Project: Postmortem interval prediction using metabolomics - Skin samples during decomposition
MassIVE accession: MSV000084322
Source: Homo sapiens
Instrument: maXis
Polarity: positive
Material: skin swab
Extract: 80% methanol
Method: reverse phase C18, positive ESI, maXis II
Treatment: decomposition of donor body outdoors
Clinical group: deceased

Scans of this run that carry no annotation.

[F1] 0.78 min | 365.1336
{194.0892, 40};{205.0295, 26};{225.0483, 30};{232.0896, 61};{233.0889, 108};{249.0817, 71};{257.9547, 61};{262.1163, 78};{297.1448, 61};{297.7884, 29};{337.1591, 76};{353.1758, 65};{365.1299, 1000}

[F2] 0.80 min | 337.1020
{115.0313, 37};{156.0206, 26};{163.8811, 13};{167.0676, 26};{169.8570, 13};{170.1062, 13};{235.0956, 29};{246.0964, 11};{294.9520, 47};{307.1920, 32};{335.0251, 24};{337.1005, 1000}

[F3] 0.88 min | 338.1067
{207.0665, 146};{209.1174, 45};{237.0648, 138};{250.9774, 149};{324.9122, 51};{333.1362, 62};{336.1880, 73};{338.1096, 1000}

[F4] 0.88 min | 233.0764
{163.1076, 69};{177.0971, 187};{179.1090, 221};{209.9438, 187};{217.0558, 103};{233.0774, 1000}

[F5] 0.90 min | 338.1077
{195.0967, 110};{307.2598, 153};{326.3621, 37};{331.0753, 60};{338.1081, 1000}

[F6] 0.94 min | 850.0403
{227.9371, 185};{230.9425, 338};{236.9540, 139};{247.8914, 149};{247.9411, 126};{277.9200, 172};{322.2168, 136};{348.9799, 162};{358.0027, 113};{388.9620, 169};{391.9424, 109};{420.9370, 166};{431.9170, 126};{442.9948, 215};{471.9449, 159};{564.9756, 149};{634.8999, 116};{664.5263, 93};{674.8340, 119};{675.9305, 113};{675.9755, 348};{676.9850, 367};{697.9935, 109};{807.7319, 129};{807.8946, 292};{807.9764, 1000};{808.0208, 785};{850.0392, 460}

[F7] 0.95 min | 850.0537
{229.9273, 83};{232.9303, 113};{236.9624, 135};{245.9323, 143};{348.9695, 103};{391.1408, 73};{391.9055, 89};{412.9547, 93};{431.9298, 81};{484.8770, 75};{505.1653, 133};{521.6699, 111};{523.9324, 81};{541.9023, 93};{543.9521, 79};{563.9784, 77};{584.0005, 73};{635.9836, 77};{675.9471, 198};{675.9818, 97};{676.8922, 127};{676.9578, 101};{693.8835, 95};{694.9791, 79};{807.0952, 75};{807.9975, 1000};{808.9637, 164};{850.0420, 630}

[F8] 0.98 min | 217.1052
{156.9972, 119};{160.9574, 156};{165.1299, 111};{215.0271, 111};{217.1074, 1000}

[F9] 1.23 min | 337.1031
{296.2163, 66};{337.1028, 1000}

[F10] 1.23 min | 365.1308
{285.0653, 146};{320.1386, 71};{365.1284, 1000}

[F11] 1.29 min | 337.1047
{244.8436, 30};{298.3474, 30};{335.3259, 85};{337.1014, 1000}

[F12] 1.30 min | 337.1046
{80.9643, 305};{127.9985, 305};{322.1972, 1000}

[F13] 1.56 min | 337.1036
{150.0663, 119};{203.0563, 67};{205.9792, 45};{327.1448, 164};{337.1002, 1000}

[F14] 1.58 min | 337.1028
{104.7562, 1000};{125.6535, 947};{126.4834, 947};{301.3831, 1000}

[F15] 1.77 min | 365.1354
{97.9786, 47};{121.9379, 47};{185.8814, 47};{258.9980, 34};{337.2069, 126};{346.8647, 47};{356.7007, 47};{365.1362, 1000}

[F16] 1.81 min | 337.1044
{223.0978, 631};{237.0609, 434};{292.0326, 1000}

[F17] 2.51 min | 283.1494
{116.8416, 44};{119.0399, 96};{137.1350, 106};{141.0496, 142};{163.1477, 76};{171.0025, 79};{171.1355, 84};{183.0958, 96};{184.0934, 125};{186.1451, 79};{186.8472, 44};{204.9765, 130};{219.1280, 113};{251.1168, 118};{265.1469, 550};{265.2598, 71};{267.0956, 123};{267.1406, 106};{281.1246, 113};{283.1506, 1000}

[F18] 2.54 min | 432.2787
{89.0574, 99};{91.0654, 107};{133.0709, 168};{144.8484, 53};{177.1121, 67};{183.9745, 93};{221.0812, 79};{239.1354, 97};{247.0854, 110};{251.1113, 116};{260.1015, 83};{279.0923, 91};{286.1300, 101};{307.0214, 118};{327.1810, 105};{327.2095, 211};{349.0704, 75};{371.2317, 67};{397.0200, 67};{397.2297, 95};{400.0565, 99};{415.1349, 203};{415.1665, 178};{415.2449, 1000};{416.2462, 182};{417.2273, 77};{417.2574, 114};{432.2739, 627}

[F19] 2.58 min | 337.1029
{162.0931, 327};{256.0627, 1000};{303.1405, 577};{331.7983, 423};{335.1811, 558}

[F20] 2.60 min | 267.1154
{83.9558, 160};{97.0686, 521};{139.0770, 353};{141.0892, 530};{152.0608, 420};{172.0894, 429};{175.0609, 92};{185.1067, 378};{188.1470, 151};{195.1063, 370};{204.0769, 420};{219.1013, 328};{231.1237, 168};{232.1053, 395};{235.0802, 471};{241.0783, 437};{248.1266, 530};{249.1153, 1000};{249.1411, 555};{251.1690, 589};{265.1391, 437}

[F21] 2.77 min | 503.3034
{87.0470, 182};{89.0493, 201};{133.0593, 167};{133.0854, 1000};{177.1013, 245};{178.1115, 197};{181.0161, 230};{205.0796, 149};{219.0226, 171};{239.0919, 115};{239.1501, 160};{243.1158, 190};{265.0892, 97};{283.1590, 334};{283.1884, 257};{284.1729, 149};{289.1574, 164};{301.1413, 78};{309.0683, 134};{327.2156, 145};{333.1640, 130};{341.0923, 190};{371.2396, 156};{397.1747, 126};{416.8434, 86};{419.0766, 89};{459.2058, 112};{459.2704, 115}

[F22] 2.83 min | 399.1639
{117.0728, 82};{121.0633, 111};{143.0407, 82};{153.0451, 101};{160.0431, 98};{161.0516, 90};{171.0755, 119};{173.0622, 191};{175.0652, 83};{201.0758, 60};{202.0820, 82};{213.0904, 105};{215.0983, 83};{219.0887, 82};{219.1109, 74};{221.1126, 163};{233.0577, 109};{233.1107, 492};{234.1176, 123};{249.1055, 98};{251.1281, 1000};{252.1172, 126};{273.1101, 90};{355.1133, 70};{363.1906, 75};{370.1089, 72};{382.1596, 78};{397.0890, 82}

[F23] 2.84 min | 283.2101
{99.0445, 418};{112.0865, 1000};{115.0768, 164};{123.0470, 244};{125.0953, 188};{127.1517, 277};{159.0888, 385};{159.1142, 347};{162.1036, 174};{163.1157, 164};{169.9709, 84};{181.0371, 225};{181.0781, 268};{181.1558, 286};{187.1403, 122};{189.1638, 258};{203.1126, 131};{213.1077, 235};{218.1549, 211};{225.1287, 52};{258.1405, 84};{267.1607, 211}

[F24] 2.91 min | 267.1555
{99.0194, 21};{110.0720, 16};{122.9361, 11};{135.0811, 11};{144.0149, 5};{155.0857, 12};{157.0702, 5};{161.0911, 25};{173.0421, 13};{173.1226, 9};{187.0620, 20};{189.0884, 10};{195.1236, 11};{196.0861, 12};{219.0954, 14};{221.1246, 17};{231.1472, 10};{249.1129, 142};{250.1502, 17};{250.1854, 11};{251.1319, 17};{251.1651, 15};{267.1547, 1000}

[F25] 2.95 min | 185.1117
{105.0685, 1000}

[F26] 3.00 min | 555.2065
{167.0701, 386};{181.0478, 1000};{181.0743, 188};{182.0149, 97};{182.0499, 208};{193.0819, 89};{199.0602, 129};{219.1059, 91};{227.1675, 68};{229.1350, 143};{245.0643, 88};{247.1912, 89};{249.1091, 90};{267.1057, 102};{281.1318, 78};{285.1306, 117};{312.1004, 77};{317.1529, 78};{321.0962, 73};{325.0951, 82};{330.1547, 66};{337.0943, 162};{339.1484, 66};{343.0980, 259};{345.1161, 69};{417.1638, 74};{501.1532, 66};{539.3020, 81}

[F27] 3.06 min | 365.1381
{107.0879, 486};{109.0493, 1000};{123.0310, 250};{163.9967, 264};{165.1236, 528};{167.0683, 569};{169.0893, 472};{173.1380, 722};{178.0634, 611};{181.0289, 653};{195.0996, 431};{223.0972, 528};{251.1730, 625};{261.1216, 653};{261.1822, 583};{277.1515, 889};{289.1208, 666};{330.2299, 458};{345.1364, 750};{350.0867, 611};{361.7427, 319};{363.1819, 611};{363.2076, 445}

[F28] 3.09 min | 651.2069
{95.0550, 62};{149.0601, 77};{151.0462, 81};{172.1384, 82};{181.0545, 62};{205.0813, 78};{207.1156, 128};{220.1035, 62};{237.1767, 78};{239.0887, 68};{243.0602, 78};{271.0258, 72};{293.0933, 81};{297.0502, 72};{307.1061, 80};{309.1538, 63};{310.1736, 72};{337.0256, 186};{337.1029, 1000};{338.0999, 210};{339.0644, 87};{341.1847, 111};{342.1423, 68};{347.1432, 62};{408.0931, 73};{455.1401, 64};{463.1449, 77};{466.2393, 101}

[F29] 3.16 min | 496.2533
{107.0308, 152};{107.0473, 1000};{108.0493, 193};{133.0656, 220};{145.0539, 86};{161.0654, 100};{161.0928, 167};{182.0540, 94};{187.0614, 196};{187.1135, 522};{211.1136, 87};{249.0304, 90};{255.0686, 87};{259.0889, 94};{268.0921, 97};{281.1561, 991};{282.1609, 302};{299.1624, 603};{300.1568, 190};{307.1544, 83};{308.1583, 94};{317.1732, 818};{318.1748, 288};{337.1108, 170};{355.1284, 355};{357.1216, 109};{365.1555, 87};{493.2715, 97}

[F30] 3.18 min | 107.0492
{107.0489, 1000}

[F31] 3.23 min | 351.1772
{80.0552, 30};{85.1027, 69};{97.0676, 76};{97.1047, 71};{165.0504, 58};{167.0591, 87};{172.0960, 110};{175.0723, 58};{179.9348, 30};{206.1646, 71};{236.1519, 84};{237.0357, 113};{237.1161, 123};{238.1171, 141};{240.0699, 86};{241.0328, 49};{242.0367, 74};{273.1507, 86};{296.2221, 66};{305.1263, 69};{321.1104, 76};{333.1453, 156};{333.2262, 128};{333.2715, 86};{349.1134, 94};{349.1431, 174};{349.2036, 196};{351.1814, 1000}

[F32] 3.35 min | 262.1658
{111.0320, 152};{111.0799, 161};{121.0962, 149};{123.1133, 140};{147.1110, 137};{150.8394, 33};{163.0983, 140};{173.1009, 143};{181.1224, 323};{188.1421, 143};{191.0708, 209};{191.1010, 797};{191.1892, 87};{192.1054, 203};{197.0109, 81};{203.0620, 137};{209.1046, 218};{211.0280, 84};{226.1501, 107};{227.0877, 245};{227.1216, 1000};{228.1286, 278};{244.1435, 164};{245.1225, 149}

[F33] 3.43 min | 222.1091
{95.0893, 111};{98.9702, 135};{107.0854, 82};{111.0807, 142};{113.0940, 41};{165.0694, 101};{175.1052, 116};{176.1053, 231};{185.0553, 125};{203.0713, 104};{205.1162, 219};{217.0761, 104};{222.1106, 1000}

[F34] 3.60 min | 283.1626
{75.0117, 37};{85.0979, 128};{105.0239, 116};{107.0491, 1000};{111.1233, 91};{115.0307, 72};{121.0213, 75};{125.0650, 130};{133.0841, 139};{149.0596, 151};{151.1085, 75};{165.1664, 62};{175.1497, 97};{177.0656, 104};{177.1399, 83};{183.0897, 68};{189.1301, 145};{193.1293, 108};{196.1773, 126};{202.1720, 39};{215.0337, 83};{249.1447, 89};{265.1288, 135};{265.2533, 228};{266.1623, 89};{266.2435, 91};{267.1320, 83};{267.1685, 93}

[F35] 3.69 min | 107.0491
{81.8383, 25};{107.0497, 1000}

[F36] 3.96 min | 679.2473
{177.0860, 51};{190.0808, 40};{205.0866, 38};{207.0414, 40};{254.0845, 61};{255.1609, 41};{267.1540, 43};{274.1484, 53};{319.1354, 51};{323.1604, 43};{337.1002, 326};{337.1371, 38};{337.1877, 37};{338.1079, 82};{339.1341, 38};{349.1934, 40};{351.1461, 53};{351.2089, 245};{352.2165, 49};{363.2078, 37};{365.1340, 1000};{365.1860, 58};{366.1426, 195};{367.1389, 84};{367.1703, 72};{388.1813, 46};{444.2038, 48};{677.2859, 43}

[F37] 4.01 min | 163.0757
{105.0367, 1000};{106.0290, 376}

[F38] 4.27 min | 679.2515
{99.0403, 57};{141.0761, 63};{143.0751, 57};{170.0436, 45};{193.0554, 77};{216.0946, 59};{219.1273, 75};{227.1397, 50};{233.1608, 54};{247.0944, 57};{278.0767, 45};{299.2104, 47};{317.1783, 48};{337.0292, 88};{337.1012, 466};{338.1126, 152};{342.1920, 45};{344.1296, 53};{351.1696, 99};{364.1800, 49};{365.0351, 52};{365.1359, 1000};{366.1377, 263};{366.1999, 45};{421.2422, 47};{423.2344, 53};{580.1169, 53};{671.3109, 46}

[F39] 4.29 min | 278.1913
{87.8955, 284};{121.0658, 881};{165.0850, 1000};{198.0193, 269};{217.1043, 895};{218.1089, 701};{219.1452, 284};{222.2479, 284};{233.1380, 1000};{234.1288, 731};{242.1335, 477};{248.9679, 597};{257.0461, 537}

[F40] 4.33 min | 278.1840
{109.0642, 189};{135.1198, 212};{145.0771, 158};{149.0815, 255};{169.1057, 135};{171.0056, 139};{178.9995, 193};{179.0790, 174};{189.1324, 178};{191.0807, 166};{203.0747, 127};{215.0790, 166};{215.1234, 255};{217.1593, 66};{261.1455, 216};{276.2255, 147};{278.1855, 1000}

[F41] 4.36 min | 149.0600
{105.0216, 121};{105.0448, 86};{149.0580, 1000}

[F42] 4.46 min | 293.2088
{99.0382, 207};{99.0825, 207};{109.0745, 211};{119.0880, 240};{123.0429, 227};{145.1074, 186};{151.0430, 174};{159.1089, 273};{163.1487, 327};{167.1016, 219};{172.1187, 149};{176.9938, 207};{183.0992, 169};{199.1468, 182};{203.0905, 252};{205.0492, 169};{216.0619, 149};{223.1303, 211};{241.1881, 211};{247.2115, 223};{249.1228, 165};{257.1715, 157};{259.2112, 236};{271.0931, 203};{273.1570, 174};{275.1959, 1000};{276.1958, 356};{277.2109, 252}

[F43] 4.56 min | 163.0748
{91.0568, 224};{105.0326, 497};{121.0899, 157};{131.0486, 203};{141.0239, 182};{163.0776, 1000}

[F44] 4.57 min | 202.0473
{97.9821, 66};{121.1088, 33};{155.1322, 107};{167.1071, 19};{172.9936, 95};{176.1850, 31};{179.8066, 31};{183.1339, 75};{202.0445, 1000}

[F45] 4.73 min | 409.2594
{149.1082, 195};{165.0931, 129};{177.1126, 172};{182.0515, 136};{189.0798, 113};{189.1233, 121};{199.0217, 129};{211.1444, 134};{217.1070, 152};{223.1139, 175};{223.1434, 167};{228.1598, 144};{238.1235, 123};{245.0551, 105};{274.1518, 190};{275.1330, 105};{279.0769, 136};{337.1884, 134};{339.2285, 113};{354.2976, 111};{371.2121, 116};{373.2882, 146};{381.2205, 103};{387.1540, 149};{391.3297, 108};{393.2186, 98};{407.2077, 221};{409.2539, 1000}

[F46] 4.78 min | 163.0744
{105.0184, 446};{105.0372, 1000}

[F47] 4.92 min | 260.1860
{88.0566, 254};{93.0757, 761};{121.0671, 563};{155.1019, 676};{173.0840, 704};{174.0808, 774};{179.1787, 732};{181.1218, 747};{183.0831, 774};{195.1685, 789};{211.0810, 1000};{225.1618, 845};{231.1157, 817};{243.9733, 225};{244.1596, 479};{245.1584, 563}

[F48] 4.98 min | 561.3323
{102.0688, 331};{149.0719, 378};{171.1019, 307};{189.1458, 279};{227.1228, 1000};{231.1240, 454};{233.0832, 263};{249.1474, 335};{279.1366, 386};{289.0962, 311};{299.0628, 275};{307.1861, 542};{317.1976, 251};{349.1316, 383};{352.2176, 335};{355.2071, 251};{373.2155, 370};{378.1966, 311};{383.2668, 319};{387.2399, 323};{401.2068, 275};{402.2379, 347};{415.1863, 267};{524.3647, 295};{542.3058, 267};{543.3212, 542};{544.3433, 271};{559.2394, 299}

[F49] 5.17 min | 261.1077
{97.0936, 71};{110.9179, 27};{157.0875, 88};{162.9359, 27};{177.1842, 27};{196.9979, 120};{199.1559, 62};{201.2236, 27};{201.9633, 27};{203.1350, 81};{225.1415, 84};{243.1427, 87};{243.1809, 50};{244.1144, 79};{245.1763, 73};{256.0512, 102};{261.1066, 1000}

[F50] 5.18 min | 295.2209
{93.0618, 188};{95.0890, 192};{109.1039, 370};{111.0904, 233};{147.1181, 486};{157.1174, 192};{166.1324, 175};{168.0961, 199};{177.1225, 219};{178.1308, 188};{178.9864, 199};{179.1415, 192};{183.0990, 199};{183.1302, 185};{189.0800, 267};{189.1168, 407};{217.1582, 202};{223.1566, 226};{223.1965, 185};{235.1532, 188};{240.1786, 212};{249.2117, 226};{277.1569, 205};{277.2071, 835};{278.2194, 568};{279.2347, 401};{293.2023, 216};{295.2206, 1000}

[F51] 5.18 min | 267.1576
{85.1052, 278};{107.0904, 666};{125.0977, 722};{145.1561, 250};{146.1070, 708};{165.0997, 778};{177.0957, 625};{203.1546, 1000};{208.8207, 278};{213.8273, 153};{249.0800, 250};{250.1415, 778}
